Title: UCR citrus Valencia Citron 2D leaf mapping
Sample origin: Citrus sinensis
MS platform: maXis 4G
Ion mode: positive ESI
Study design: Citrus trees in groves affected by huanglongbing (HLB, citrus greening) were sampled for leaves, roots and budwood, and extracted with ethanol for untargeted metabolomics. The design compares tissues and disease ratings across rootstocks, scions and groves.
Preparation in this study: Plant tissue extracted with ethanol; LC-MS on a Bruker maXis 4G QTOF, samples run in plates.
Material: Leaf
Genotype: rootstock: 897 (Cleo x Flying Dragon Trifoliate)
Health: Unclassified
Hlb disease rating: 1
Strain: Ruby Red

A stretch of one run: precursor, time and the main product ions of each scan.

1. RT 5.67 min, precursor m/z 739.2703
# mz;int
395.110;999
367.150;356
365.063;168
396.112;162
368.155;99
215.033;66
380.089;54

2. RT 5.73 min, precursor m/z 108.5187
# mz;int
87.003;999
96.010;272
99.012;237

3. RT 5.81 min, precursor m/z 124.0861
# mz;int
124.088;999
106.038;124

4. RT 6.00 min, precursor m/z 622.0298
# mz;int
622.033;999
393.965;133
329.960;103
540.016;84
619.409;81
309.949;63
475.980;54
415.966;52
575.585;52
582.062;52

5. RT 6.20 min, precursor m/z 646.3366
# mz;int
337.141;999
153.127;289
163.040;274
335.126;237
297.149;229
135.115;145
315.154;107
298.154;63
332.182;50
336.123;48

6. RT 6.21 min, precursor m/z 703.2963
# mz;int
703.297;999
700.363;541
699.354;233
701.367;171
658.256;163
497.175;147
537.299;99
685.283;69
634.268;66
502.180;64

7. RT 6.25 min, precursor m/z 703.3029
# mz;int
703.296;999
700.361;227
497.184;111
699.352;111
701.357;86
658.260;53
498.188;49
484.170;44
469.169;40
661.276;38

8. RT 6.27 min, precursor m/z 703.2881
# mz;int
703.294;999
371.110;522
389.125;321
657.256;224
700.359;176
135.115;119
372.120;119
167.023;99
701.362;99
341.093;91

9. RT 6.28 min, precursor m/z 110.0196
# mz;int
87.004;999
96.010;806
95.010;438
86.961;289
110.019;289
105.012;280
106.016;280
86.980;254
87.096;245
99.015;228

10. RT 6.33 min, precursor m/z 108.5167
# mz;int
96.009;999
87.004;879
86.009;326
93.018;163

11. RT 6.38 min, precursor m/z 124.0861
# mz;int
124.086;999
102.949;76
102.973;48

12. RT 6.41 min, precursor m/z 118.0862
# mz;int
118.086;999
75.937;40

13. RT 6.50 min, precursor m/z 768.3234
# mz;int
419.134;999
153.126;697
389.082;403
420.137;270
135.114;267
363.130;260
151.074;185
154.128;169
441.118;163
387.109;150

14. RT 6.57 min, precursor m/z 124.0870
# mz;int
124.084;999
102.976;129
115.964;119
117.957;89

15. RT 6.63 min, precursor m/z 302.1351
# mz;int
302.133;999
162.106;190
195.145;177
177.132;150
282.902;124
231.056;97
230.894;93
249.878;84
285.137;84
300.329;84

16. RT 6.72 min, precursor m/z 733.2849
# mz;int
401.123;999
419.133;512
135.118;300
402.126;255
377.134;254
420.138;183
253.068;93
386.093;87
371.073;82
339.089;81

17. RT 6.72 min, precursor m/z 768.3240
# mz;int
401.121;999
153.127;786
419.132;694
371.074;335
135.116;293
402.121;236
154.131;203
389.089;203
768.332;203
401.066;151

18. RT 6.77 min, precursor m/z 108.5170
# mz;int
87.004;999
96.011;819
105.016;393

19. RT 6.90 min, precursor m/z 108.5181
# mz;int
96.009;999
87.003;485
99.011;253
86.006;188
97.011;181

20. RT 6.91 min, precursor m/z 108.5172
# mz;int
87.004;999
105.015;342
97.026;202
95.991;185
86.961;95
90.901;79

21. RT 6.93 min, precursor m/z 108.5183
# mz;int
96.009;999
87.004;579
99.013;225
77.998;218
105.015;218

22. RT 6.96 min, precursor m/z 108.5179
# mz;int
98.512;999
96.010;462
97.507;72
87.005;67
98.653;33

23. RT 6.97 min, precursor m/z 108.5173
# mz;int
98.512;999
87.004;315
96.009;148
97.518;146
86.504;74
98.543;74
95.502;72

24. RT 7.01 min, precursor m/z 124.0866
# mz;int
124.086;999
84.961;73

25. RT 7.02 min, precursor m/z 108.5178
# mz;int
87.003;999
96.009;946
97.014;558
86.008;337
105.011;294
98.896;273

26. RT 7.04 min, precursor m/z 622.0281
# mz;int
622.028;999
539.997;167
477.989;94
333.950;83
369.174;68
455.991;66
331.952;58
611.550;57
448.151;55
289.716;52

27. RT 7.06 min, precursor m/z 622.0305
# mz;int
622.029;999
271.929;78
121.102;63
207.950;52
353.958;50
254.122;45
264.942;45
477.987;43
467.287;42
243.936;41

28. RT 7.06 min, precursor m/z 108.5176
# mz;int
87.004;999
96.010;495
95.014;269
106.014;218
98.009;118
86.919;92

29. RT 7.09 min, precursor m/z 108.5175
# mz;int
98.513;999
96.011;193
97.515;183
98.469;87
98.618;77
82.998;53
87.002;32

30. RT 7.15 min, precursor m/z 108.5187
# mz;int
96.009;999
87.003;394
77.999;280
90.949;263
97.013;228
105.014;228
99.009;175

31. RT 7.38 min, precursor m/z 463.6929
# mz;int
463.696;999
130.051;281
426.684;237
177.032;155
426.174;148
455.195;144
369.159;124
84.045;118
282.110;114
460.245;92

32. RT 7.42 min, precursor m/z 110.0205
# mz;int
96.009;999
87.005;909
99.018;573
110.022;475
105.014;401
90.009;254
107.022;197
98.011;139

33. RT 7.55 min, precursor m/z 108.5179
# mz;int
87.004;999
96.009;567
95.996;346
85.999;269
105.016;250
99.947;221

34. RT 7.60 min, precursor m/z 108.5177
# mz;int
87.004;999
98.011;744
96.008;553
95.012;351
105.015;298
77.998;255

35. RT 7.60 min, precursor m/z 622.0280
# mz;int
622.035;999
393.965;151
540.003;117
289.945;111
558.018;83
201.047;81
329.964;79
476.005;75
247.934;72
331.975;72

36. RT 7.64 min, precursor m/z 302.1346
# mz;int
127.069;999
280.925;899
121.100;824
107.065;749
243.128;699
245.116;699
169.122;649
153.977;599
225.091;599
227.123;575

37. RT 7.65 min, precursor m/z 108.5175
# mz;int
87.005;999
86.986;384
78.003;366
99.012;285
96.011;232

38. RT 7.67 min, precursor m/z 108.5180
# mz;int
96.009;999
87.005;676
86.992;407
85.987;192
90.900;192
97.970;161
88.870;108

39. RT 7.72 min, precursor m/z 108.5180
# mz;int
96.008;999
105.020;276
87.001;152
99.947;81

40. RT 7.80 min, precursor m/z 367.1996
# mz;int
367.199;999
365.127;234
315.873;115
172.961;111
276.143;107
274.893;95
256.059;91
255.037;87
346.223;83
229.143;79

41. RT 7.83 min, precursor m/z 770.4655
# mz;int
689.355;999
475.301;691
557.373;395
281.177;391
539.376;391
540.375;379
147.119;296
555.362;233
333.263;212
259.203;204

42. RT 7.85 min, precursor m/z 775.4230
# mz;int
775.424;999
689.353;741
690.349;230
465.215;167
773.409;162
757.410;142
317.170;94
759.426;91
421.129;83
474.894;83

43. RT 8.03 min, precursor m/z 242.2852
# mz;int
242.284;999
236.970;145
189.057;123
175.040;110
185.132;110
131.043;101
136.918;92
195.056;92
196.956;92
137.100;79

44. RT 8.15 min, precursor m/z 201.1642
# mz;int
201.160;999
159.960;169
173.971;124
173.129;116
131.087;113
157.081;105
93.067;98
155.973;98
105.065;86
114.970;86

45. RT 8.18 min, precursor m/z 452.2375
# mz;int
452.233;999
285.101;959
324.114;382
91.040;232
267.090;194
303.109;182
249.079;138
170.997;135
286.100;128
358.192;116

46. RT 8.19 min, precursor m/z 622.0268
# mz;int
622.029;999
413.980;71
558.010;51
393.979;50
590.395;42
337.106;41
229.093;40
229.981;40
371.977;40
532.984;40

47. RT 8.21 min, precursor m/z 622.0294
# mz;int
622.032;999
413.971;135
540.000;127
455.989;84
243.937;75
277.834;73
475.989;73
328.050;67
619.372;67
331.949;64

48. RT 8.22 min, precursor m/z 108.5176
# mz;int
98.512;999
87.004;145
97.514;137
86.008;81
89.510;78
108.516;78

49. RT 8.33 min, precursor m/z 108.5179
# mz;int
87.006;999
95.015;471
86.992;225
96.005;135

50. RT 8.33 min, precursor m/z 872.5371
# mz;int
872.536;999
791.428;879
349.236;859
269.182;619
247.133;366
127.040;353
792.390;293
173.132;280
263.167;280
549.416;273

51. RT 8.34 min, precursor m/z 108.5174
# mz;int
96.009;999
87.004;676
98.010;264
90.950;225

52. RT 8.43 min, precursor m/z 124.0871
# mz;int
124.087;999
116.971;40

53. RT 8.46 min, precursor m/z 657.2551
# mz;int
657.262;999
597.238;959
569.243;180
598.230;173
528.235;122
495.174;118
469.177;116
470.190;116
498.173;106
599.236;106

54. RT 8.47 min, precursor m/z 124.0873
# mz;int
124.088;999
123.092;153
123.913;104
123.967;64
124.040;52
123.941;46

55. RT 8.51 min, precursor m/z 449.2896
# mz;int
449.288;999
431.276;220
413.269;164
151.145;152
311.160;152
297.145;149
188.917;136
205.198;136
283.121;136
190.166;133

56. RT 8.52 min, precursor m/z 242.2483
# mz;int
242.249;999
209.024;38
83.085;30
201.006;27
196.205;22
208.994;22
81.069;21
88.047;21
80.056;20
197.007;20

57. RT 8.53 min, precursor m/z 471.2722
# mz;int
471.271;999
402.210;95
145.107;89
183.199;89
352.284;89
369.797;89
432.912;86
146.013;83
212.947;83
270.061;83

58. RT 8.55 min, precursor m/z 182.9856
# mz;int
159.967;999
113.968;236
97.968;170
180.020;158
177.986;149
165.129;133
177.962;112
119.947;108
139.972;104
142.979;100

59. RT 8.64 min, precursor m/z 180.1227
# mz;int
178.122;999
169.048;666
83.089;614
177.839;614
113.965;561
177.809;561
158.980;543
169.113;438
135.069;421
162.133;403

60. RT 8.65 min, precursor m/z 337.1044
# mz;int
203.034;999
337.104;454
147.043;144
159.039;79
180.219;45
204.035;42
198.858;36
335.295;36
114.092;32
335.271;32

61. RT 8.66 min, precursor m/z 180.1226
# mz;int
169.116;999
178.125;894
178.005;579
137.060;543
137.963;543
137.924;508
176.105;438
155.972;350
121.074;333
146.012;315

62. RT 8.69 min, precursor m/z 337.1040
# mz;int
337.109;999
203.032;372
280.263;45
125.130;43
81.069;36
319.306;35
319.663;34
134.095;30
335.091;30
275.872;29

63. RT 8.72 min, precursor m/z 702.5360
# mz;int
702.545;999
503.304;264
89.059;254
133.085;218
608.254;149
421.234;93
543.376;90
699.422;85
504.322;64
609.259;64

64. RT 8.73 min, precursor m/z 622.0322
# mz;int
622.028;999
619.440;353
620.444;149
287.952;86
413.976;66
558.018;62
292.924;58
333.957;54
377.267;53
477.989;51

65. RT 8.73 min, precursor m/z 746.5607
# mz;int
746.565;999
133.088;201
464.132;184
136.121;162
89.067;158
474.950;154
263.236;137
90.970;132
266.932;132
626.089;132

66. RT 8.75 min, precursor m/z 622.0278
# mz;int
619.442;999
622.027;550
620.446;347
343.227;96
455.999;41
331.946;40
287.945;30
344.230;30
476.001;30

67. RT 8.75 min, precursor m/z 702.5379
# mz;int
702.534;999
133.086;470
503.304;257
531.021;132
575.513;125
289.151;116
439.123;113
399.948;110
699.436;110
368.168;103

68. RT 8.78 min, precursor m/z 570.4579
# mz;int
570.459;999
371.223;463
89.061;337
133.086;222
177.114;95
372.228;92
553.424;91
134.090;79
461.034;57
567.357;57

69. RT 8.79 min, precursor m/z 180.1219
# mz;int
178.123;999
156.035;819
165.975;699
157.978;659
119.092;639
169.116;639
178.079;559
177.839;460
177.053;440
124.114;400

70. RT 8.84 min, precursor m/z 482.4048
# mz;int
283.174;999
89.060;272
465.369;166
133.084;159
284.175;116
437.249;100
400.831;85
222.047;82
422.238;79
223.005;77

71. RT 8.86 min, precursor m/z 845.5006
# mz;int
845.505;999
759.427;623
760.431;313
465.213;135
535.288;116
610.459;85
580.318;79
828.493;79
807.998;75
528.379;74

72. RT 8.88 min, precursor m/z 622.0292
# mz;int
622.027;999
477.994;103
267.942;93
619.446;91
246.920;84
370.948;81
415.967;81
620.488;74
289.945;69
331.952;64

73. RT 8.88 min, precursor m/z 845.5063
# mz;int
845.497;999
759.436;882
760.437;695
843.495;330
807.994;295
145.105;248
546.386;217
827.476;204
533.278;174
190.130;152

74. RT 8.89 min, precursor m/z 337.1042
# mz;int
337.108;999
299.239;160
335.251;94
97.101;73
175.043;60
335.137;56
184.036;54
308.899;54
95.089;53
200.032;49

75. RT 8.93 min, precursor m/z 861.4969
# mz;int
689.351;999
861.504;950
775.423;511
690.352;488
465.215;299
859.492;254
776.418;217
551.297;212
677.343;175
579.248;170

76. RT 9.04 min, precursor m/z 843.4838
# mz;int
757.411;999
843.487;780
758.415;352
533.263;193
759.404;159
825.471;159
543.383;140
385.941;133
757.347;130
701.446;120

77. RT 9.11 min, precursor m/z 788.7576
# mz;int
278.245;999
279.248;234
533.497;153
284.245;60
530.493;47
293.244;41
534.521;40

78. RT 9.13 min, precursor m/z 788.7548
# mz;int
278.246;999
279.249;175
533.498;155
534.503;61
530.501;32

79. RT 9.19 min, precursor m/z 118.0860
# mz;int
118.084;999
100.076;88
93.992;82
76.933;47

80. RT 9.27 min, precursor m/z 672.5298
# mz;int
672.528;999
459.274;421
627.281;362
669.291;335
133.084;223
628.292;186
609.280;131
177.117;124
89.060;117
670.315;109

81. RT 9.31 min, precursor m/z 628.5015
# mz;int
628.498;999
133.086;500
415.255;419
89.060;201
315.011;117
253.111;82
546.277;77
580.996;77
611.478;77
467.169;75

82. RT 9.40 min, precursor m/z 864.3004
# mz;int
301.253;999
582.526;537
301.755;479
583.027;441
441.890;409
442.392;260
304.262;156
583.529;130
302.256;91
310.257;72

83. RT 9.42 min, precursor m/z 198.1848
# mz;int
198.186;999
176.975;316
128.954;181
95.084;130
121.101;115
158.943;100
158.147;90
179.125;85
102.950;80
174.970;75

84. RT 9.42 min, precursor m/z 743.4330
# mz;int
743.434;999
520.305;42
519.288;34
465.206;33
542.390;27
543.394;25
356.251;24
147.119;23
561.404;22
335.257;20

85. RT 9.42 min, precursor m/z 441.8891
# mz;int
301.255;999
441.891;769
301.756;655
339.237;127
304.268;121
316.814;113
302.257;111
241.216;99
310.258;81
301.180;77

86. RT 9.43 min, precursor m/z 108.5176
# mz;int
98.014;999
96.011;889
87.003;395
100.029;351

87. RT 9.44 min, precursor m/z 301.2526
# mz;int
282.280;999
301.253;810
283.278;378
163.038;354
190.138;299
92.917;275
283.909;205
125.087;197
175.042;197
121.103;189

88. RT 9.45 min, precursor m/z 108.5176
# mz;int
96.010;999
94.053;420
87.004;319
105.016;319
106.030;188

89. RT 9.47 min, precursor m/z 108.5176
# mz;int
96.011;999
87.005;879
105.012;462
97.012;358
106.015;253

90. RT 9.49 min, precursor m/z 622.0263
# mz;int
622.027;999
337.103;173
561.246;89
331.959;71
245.942;68
479.280;65
373.966;63
275.154;60
487.181;60
223.949;57

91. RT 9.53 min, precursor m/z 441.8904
# mz;int
301.253;999
301.754;255
302.253;48
423.209;43
331.106;38
322.773;33
152.983;31
109.105;30
188.139;30

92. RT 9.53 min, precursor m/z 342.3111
# mz;int
301.252;999
282.279;551
301.755;277
283.284;213
321.762;69
135.117;67
128.108;61
125.095;54
322.259;52
83.087;49

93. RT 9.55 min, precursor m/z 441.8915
# mz;int
301.251;999
441.896;625
301.754;552
310.257;129
301.139;84
319.283;84
206.142;76
162.903;72
187.032;67
215.899;67

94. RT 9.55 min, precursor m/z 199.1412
# mz;int
107.085;999
199.138;910
190.134;820
125.090;535
187.839;518
179.132;446
177.954;410
175.966;392
111.103;357
158.960;357

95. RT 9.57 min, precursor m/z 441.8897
# mz;int
301.253;999
301.757;545
441.887;534
337.206;253
335.189;161
310.251;134
90.975;106
252.199;100
81.069;97
158.956;92

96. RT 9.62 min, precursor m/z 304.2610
# mz;int
304.264;999
281.024;154
283.887;154
137.059;135
285.094;135
281.899;125
158.037;101
213.149;101
275.921;101
280.896;101

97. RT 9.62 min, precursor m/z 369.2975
# mz;int
369.294;999
340.025;124
236.796;72
242.074;67
360.780;63
90.978;61
250.884;57
274.109;54
326.139;54
239.874;50

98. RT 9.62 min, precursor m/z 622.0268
# mz;int
622.030;999
337.111;126
338.116;96
540.006;85
291.943;58
337.931;54
470.814;52
413.970;48
572.648;48
415.967;45

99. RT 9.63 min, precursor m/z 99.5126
# mz;int
97.009;999
96.009;416
96.117;360
98.008;168

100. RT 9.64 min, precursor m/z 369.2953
# mz;int
369.295;999
367.380;179
98.892;174
303.011;139
141.932;129
298.844;129
257.883;124
160.970;114
324.967;109
331.208;109
